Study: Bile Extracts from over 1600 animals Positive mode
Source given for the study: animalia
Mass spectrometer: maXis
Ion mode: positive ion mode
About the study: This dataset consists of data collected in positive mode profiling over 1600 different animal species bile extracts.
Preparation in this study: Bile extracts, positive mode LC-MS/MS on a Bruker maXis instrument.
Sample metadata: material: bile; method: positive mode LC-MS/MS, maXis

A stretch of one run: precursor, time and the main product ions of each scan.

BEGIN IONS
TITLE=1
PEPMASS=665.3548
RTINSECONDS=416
665.351 100
337.255 3
185.080 4
184.073 62
124.997 3
END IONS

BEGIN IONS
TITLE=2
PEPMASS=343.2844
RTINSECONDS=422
341.321 4
265.274 13
264.268 67
185.076 7
184.072 100
165.127 4
151.113 4
END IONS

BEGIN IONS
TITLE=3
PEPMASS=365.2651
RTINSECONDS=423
365.267 100
265.277 10
264.266 35
264.213 4
224.093 4
186.080 8
184.073 77
129.073 4
125.001 19
END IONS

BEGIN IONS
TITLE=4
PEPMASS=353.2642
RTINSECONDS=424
265.270 9
264.267 46
185.074 7
184.074 100
125.002 13
END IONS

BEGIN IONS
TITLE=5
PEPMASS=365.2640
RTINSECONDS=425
365.264 100
340.201 1
265.266 3
265.236 1
264.270 10
253.074 2
219.169 1
209.110 2
185.031 2
184.070 21
125.000 2
123.119 1
111.053 1
END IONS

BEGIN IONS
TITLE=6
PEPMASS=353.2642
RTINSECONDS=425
265.267 9
264.267 54
185.077 6
184.074 100
125.001 14
END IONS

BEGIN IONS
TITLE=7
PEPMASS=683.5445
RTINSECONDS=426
680.389 7
373.206 5
367.196 4
366.274 6
365.262 36
354.272 24
353.263 100
351.237 6
292.145 4
189.016 6
185.068 6
184.077 49
END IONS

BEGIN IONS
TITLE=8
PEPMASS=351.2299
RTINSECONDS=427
265.270 12
264.268 63
184.073 100
124.999 15
104.108 4
END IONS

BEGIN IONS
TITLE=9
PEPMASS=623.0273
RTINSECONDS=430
623.035 100
558.020 27
541.007 19
540.005 87
477.989 38
477.900 5
476.996 5
475.998 24
457.974 6
455.990 27
415.973 16
413.980 14
393.967 29
393.895 5
391.978 6
373.966 12
361.207 7
351.968 7
343.186 17
333.946 7
331.955 16
292.919 6
291.938 6
289.938 9
274.930 8
269.935 7
268.979 5
184.070 16
END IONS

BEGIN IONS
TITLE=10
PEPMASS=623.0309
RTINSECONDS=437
623.031 93
559.022 5
558.017 44
541.011 13
540.005 100
539.886 6
478.985 5
477.989 49
475.996 26
464.284 6
457.987 10
455.989 23
415.976 15
413.978 14
393.971 34
391.981 8
373.958 7
352.948 6
351.958 9
331.954 10
329.953 6
311.945 6
289.946 7
287.953 6
274.933 8
269.946 8
204.976 7
184.075 12
END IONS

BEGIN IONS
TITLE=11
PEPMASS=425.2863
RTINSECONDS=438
425.291 100
389.184 6
337.213 7
264.259 6
245.051 5
216.969 7
214.173 6
198.971 6
184.079 16
184.060 7
136.051 6
121.077 7
117.965 9
95.092 6
END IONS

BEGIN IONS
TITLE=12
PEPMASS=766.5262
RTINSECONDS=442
764.498 6
627.525 5
626.524 26
626.418 5
625.519 41
624.509 9
623.496 13
622.486 6
463.311 6
393.304 6
361.276 5
356.268 5
340.297 6
339.288 23
337.271 5
330.287 6
308.303 8
203.170 15
186.079 6
185.082 9
184.075 100
164.009 7
161.130 5
146.986 6
124.997 5
121.094 5
120.966 5
95.082 5
END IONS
